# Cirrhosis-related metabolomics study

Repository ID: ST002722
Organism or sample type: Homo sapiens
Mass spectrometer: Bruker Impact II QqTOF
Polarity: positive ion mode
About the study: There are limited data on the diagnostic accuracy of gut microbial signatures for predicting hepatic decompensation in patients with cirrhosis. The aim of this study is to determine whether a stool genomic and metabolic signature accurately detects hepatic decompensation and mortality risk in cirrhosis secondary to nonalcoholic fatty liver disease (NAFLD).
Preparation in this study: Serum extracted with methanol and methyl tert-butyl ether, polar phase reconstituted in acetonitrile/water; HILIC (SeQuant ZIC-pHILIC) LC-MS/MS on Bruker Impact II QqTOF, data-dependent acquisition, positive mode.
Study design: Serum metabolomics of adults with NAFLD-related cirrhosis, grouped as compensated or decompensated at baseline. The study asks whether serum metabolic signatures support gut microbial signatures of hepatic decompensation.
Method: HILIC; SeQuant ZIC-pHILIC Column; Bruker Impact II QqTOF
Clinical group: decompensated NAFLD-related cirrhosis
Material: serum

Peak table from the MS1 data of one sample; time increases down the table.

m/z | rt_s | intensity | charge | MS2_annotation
492.325 | 72 | 3.4e4 | 1 |
475.299 | 72 | 1.0e4 | 1 |
380.116 | 80 | 3.3e3 | 1 |
248.095 | 80 | 3.0e3 | - |
394.133 | 83 | 7.9e3 | 1 |
314.175 | 85 | 5.7e3 | 1 |
368.117 | 88 | 7.3e3 | 1 | C17H22NO6S+
288.159 | 90 | 6.5e3 | 1 | C17H22NO3+
206.049 | 97 | 3.6e3 | - |
478.263 | 101 | 4.5e4 | 1 | C26H40NO5S+
955.515 | 101 | 4.2e3 | 1 |
412.098 | 104 | 6.5e3 | 1 |
889.351 | 104 | 3.7e3 | - |
332.140 | 107 | 1.3e4 | 1 |
722.509 | 107 | 2.9e3 | - |
680.482 | 110 | 7.6e4 | 1 |
663.455 | 110 | 2.7e4 | 1 |
628.195 | 110 | 7.8e3 | - |
554.177 | 110 | 7.0e3 | - |
702.213 | 110 | 6.5e3 | - |
630.192 | 110 | 5.0e3 | - |
703.216 | 110 | 4.8e3 | - |
776.232 | 110 | 4.4e3 | - |
777.235 | 110 | 3.6e3 | - |
778.230 | 110 | 3.3e3 | - |
850.251 | 110 | 3.3e3 | 1 |
393.286 | 113 | 6.4e4 | 1 |
376.260 | 113 | 1.7e4 | 1 |
580.416 | 113 | 1.6e4 | 2 |
558.404 | 113 | 1.6e4 | 2 |
529.383 | 113 | 1.3e4 | 2 |
587.425 | 113 | 1.2e4 | 2 |
536.390 | 113 | 1.1e4 | 2 |
507.370 | 113 | 1.1e4 | 2 |
638.458 | 113 | 1.0e4 | 2 |
565.412 | 113 | 8.0e3 | 2 |
514.377 | 113 | 7.4e3 | - |
485.356 | 113 | 7.1e3 | 2 |
667.479 | 113 | 7.1e3 | 2 |
478.348 | 113 | 6.4e3 | - |
